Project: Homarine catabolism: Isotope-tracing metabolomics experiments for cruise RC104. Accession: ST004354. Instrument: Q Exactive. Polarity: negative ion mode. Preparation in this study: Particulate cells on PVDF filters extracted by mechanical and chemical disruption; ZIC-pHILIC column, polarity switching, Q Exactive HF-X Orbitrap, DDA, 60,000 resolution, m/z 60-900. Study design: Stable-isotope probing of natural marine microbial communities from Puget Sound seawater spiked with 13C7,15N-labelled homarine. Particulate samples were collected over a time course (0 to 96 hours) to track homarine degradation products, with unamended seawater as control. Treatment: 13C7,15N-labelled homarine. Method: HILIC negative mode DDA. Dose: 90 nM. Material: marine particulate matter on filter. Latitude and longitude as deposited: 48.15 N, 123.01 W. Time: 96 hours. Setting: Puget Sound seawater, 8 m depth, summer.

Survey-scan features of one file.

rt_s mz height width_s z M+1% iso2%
92 287.1134 1.5e4 14 - - -
93 61.1149 8.1e4 6 - - -
93 413.1635 7.5e4 16 1 22 -
93 211.2784 4.4e4 7 - - -
93 449.2023 4.3e4 16 - - -
93 247.1335 2.3e4 27 - - -
93 212.0253 1.6e4 95 - - -
93 284.1945 1.4e4 13 - - -
95 265.1807 5.8e4 19 1 17 -
95 207.0755 3.8e4 9 - - -
95 225.1124 3.6e4 11 - - -
95 195.1018 3.5e4 9 - - -
95 235.1335 3.4e4 22 - - -
95 121.0282 2.4e4 24 - - -
95 209.0942 2.1e4 14 - - -
95 249.1128 1.7e4 33 - - -
95 96.9104 1.4e4 25 - - -
96 249.0317 7.8e4 14 - - -
96 321.1703 7.0e4 28 - - -
96 171.1381 4.7e4 33 - - -
96 288.9972 2.4e4 22 - - -
96 591.2470 2.1e4 26 - - -
96 505.2285 1.7e4 12 - - -
96 231.1383 1.5e4 19 - - -
97 281.1755 1.1e5 14 1 16 -
97 157.1223 1.0e5 18 - - -
97 283.1912 7.8e4 22 - - -
97 165.0398 5.9e4 18 - - -
97 173.1173 3.9e4 16 - - -
97 345.1702 3.6e4 24 - - -
97 241.0712 3.3e4 25 - - -
97 249.1491 2.9e4 16 - - -
97 335.1861 1.7e4 27 - - -
97 427.0908 1.6e4 16 - - -
97 133.9435 1.4e4 70 - - -
98 377.2329 5.9e4 19 - - -
98 227.0831 3.9e4 16 - - -
98 375.2172 2.5e4 19 - - -
100 199.0427 4.3e4 11 - - -
100 308.1945 3.5e4 19 - - -
100 361.1652 3.3e4 36 - - -
100 265.1442 2.8e4 23 - - -
100 221.0813 2.7e4 21 - - -
100 335.1497 2.6e4 31 - - -
100 275.1286 2.4e4 37 - - -
100 229.0988 2.4e4 16 - - -
100 309.2068 2.1e4 16 - - -
100 322.1736 2.1e4 32 - - -
100 278.1476 1.8e4 11 - - -
100 389.1965 1.7e4 22 - - -
101 221.1176 7.3e4 16 1 18 -
101 61.1150 7.1e4 7 - - -
101 319.1548 3.9e4 18 - - -
101 177.0912 3.6e4 23 - - -
101 433.1709 1.9e4 31 - - -
101 227.0555 1.8e4 14 - - -
101 163.1118 1.5e4 22 - - -
103 363.1810 6.9e4 29 1 33 -
103 279.1234 3.3e4 29 - - -
103 259.1336 3.1e4 18 - - -
103 265.1078 2.0e4 39 - - -
103 81.0332 2.0e4 30 - - -
103 257.1028 1.8e4 33 - - -
103 405.1916 1.7e4 12 - - -
103 261.1130 1.5e4 9 - - -
103 125.8978 1.5e4 109 - - -
103 187.1330 1.4e4 30 - - -
103 338.1687 1.3e4 29 - - -
104 61.0167 8.2e4 9 - - -
104 277.1442 8.2e4 25 - - -
104 239.0919 3.7e4 17 - - -
104 391.2121 3.6e4 26 - - -
104 607.2421 3.4e4 29 - - -
104 283.1548 2.7e4 14 - - -
104 181.0497 2.6e4 21 - - -
104 381.2277 2.2e4 11 - - -
104 212.2365 2.1e4 25 - - -
104 503.1432 2.1e4 10 - - -
104 499.2543 2.1e4 28 - - -
104 259.1183 1.3e4 19 - - -
105 153.0910 5.6e4 22 - - -
105 245.0662 4.1e4 18 - - -
105 319.1394 4.0e4 14 - - -
105 233.1177 2.5e4 26 - - -
105 205.1228 2.5e4 16 - - -
105 497.2387 2.2e4 23 - - -
105 357.1187 1.8e4 29 - - -
107 145.0507 7.7e4 7 - - -
107 293.1391 4.6e4 22 - - -
107 151.0753 4.3e4 25 - - -
107 302.0250 4.2e4 24 - - -
107 99.0438 3.5e4 23 - - -
107 179.0340 2.9e4 18 - - -
107 263.1285 2.5e4 32 - - -
107 163.0754 2.4e4 16 - - -
107 194.0676 2.1e4 10 - - -
107 125.8990 1.8e4 95 - - -
107 371.1342 1.5e4 12 - - -
108 61.1150 7.3e4 7 - - -
108 222.0908 7.0e4 14 2 25 -
108 147.0835 3.5e4 27 - - -
108 157.0509 3.5e4 13 - - -
108 251.1284 2.8e4 30 - - -
108 285.2067 2.4e4 22 - - -
108 407.2070 2.3e4 16 - - -
108 159.0064 2.0e4 23 - - -
108 291.1235 1.8e4 52 - - -
108 377.1601 1.7e4 30 - - -
108 311.1861 1.5e4 26 - - -
108 144.1100 1.3e4 24 - - -
110 120.0554 9.7e4 21 - - -
110 387.1479 4.5e4 15 - - -
110 171.0665 4.3e4 13 - - -
110 225.0068 3.9e4 24 - - -
110 95.0489 3.0e4 31 - - -
110 125.0959 2.2e4 20 - - -
110 71.0125 1.9e4 71 - - -
110 187.0060 1.7e4 23 - - -
110 221.0481 1.6e4 10 - - -
111 131.0351 6.5e4 21 - - -
111 277.1553 5.8e4 21 - - -
111 213.1599 5.7e4 18 - - -
111 97.0281 5.3e4 30 - - -
111 139.0752 4.1e4 30 - - -
111 267.1235 4.1e4 33 - - -
111 382.1948 2.2e4 44 - - -
111 69.0081 1.8e4 13 - - -
111 161.0822 1.7e4 18 - - -
111 311.1134 1.7e4 28 - - -
111 156.0556 1.4e4 33 - - -
111 124.0003 1.4e4 23 - - -
111 164.0818 1.3e4 8 - - -
112 197.0810 7.9e4 32 - - -
112 111.0438 5.5e4 39 - - -
112 366.1998 3.8e4 36 - - -
112 326.2444 2.2e4 15 - - -
112 373.2005 2.0e4 33 - - -
112 238.1272 1.8e4 8 - - -
114 145.0508 1.0e5 16 - - -
114 253.1076 6.3e4 18 - - -
114 209.1176 5.7e4 18 - - -
114 169.0860 5.6e4 41 - - -
114 61.0168 5.0e4 25 - - -
114 117.0908 4.0e4 16 - - -
114 385.1324 4.0e4 14 - - -
114 176.9853 3.8e4 14 - - -
114 393.2279 3.0e4 24 - - -
114 180.0452 2.9e4 14 - - -
114 159.1016 2.7e4 24 - - -
114 327.2173 2.4e4 18 - - -
114 375.1655 1.6e4 14 - - -
114 201.1488 1.6e4 17 - - -
115 243.1708 1.0e5 17 1 15 -
115 129.0908 6.9e4 17 - - -
115 195.0291 1.6e4 23 - - -
115 329.1238 1.6e4 24 - - -
115 161.0961 1.5e4 26 - - -
115 187.0603 1.3e4 18 - - -
117 242.1757 9.8e4 14 - - -
117 337.1653 5.3e4 30 - - -
117 213.1125 4.2e4 14 - - -
117 213.9630 2.5e4 10 - - -
117 109.0282 2.1e4 46 - - -
117 79.9560 2.0e4 48 - - -
117 295.1182 1.6e4 23 - - -
117 169.1224 1.6e4 21 - - -
117 281.2481 1.6e4 24 - - -
117 314.2082 1.4e4 14 - - -
117 133.0647 1.3e4 21 - - -
118 167.0703 6.0e4 36 - - -
118 199.1332 5.0e4 13 - - -
118 379.1757 4.9e4 33 1 22 -
118 123.9008 4.7e4 48 - - -
118 159.0836 3.7e4 27 - - -
118 144.0443 3.7e4 13 - - -
118 273.0977 3.2e4 17 - - -
118 112.9843 2.5e4 33 - - -
118 227.1281 2.2e4 18 - - -
118 351.1445 1.8e4 36 - - -
118 110.0428 1.6e4 30 - - -
119 214.0748 9.8e4 24 - - -
119 183.0113 7.4e4 21 - - -
119 145.0859 4.3e4 25 - - -
119 73.0282 3.0e4 62 - - -
119 395.1705 2.7e4 43 - - -
119 623.2373 2.5e4 31 - - -
119 173.0444 2.2e4 14 - - -
119 137.0960 2.2e4 37 - - -
119 265.1571 1.5e4 29 - - -
121 76.9867 3.2e4 32 - - -
121 177.0772 2.3e4 17 - - -
121 181.0695 2.1e4 11 - - -
121 188.0260 2.0e4 11 - - -
121 237.1337 2.0e4 9 - - -
121 119.0601 2.0e4 23 - - -
121 180.0657 1.8e4 15 - - -
121 84.0189 1.8e4 23 - - -
121 409.2227 1.7e4 23 - - -
121 189.0773 1.6e4 17 - - -
121 175.1118 1.6e4 36 - - -
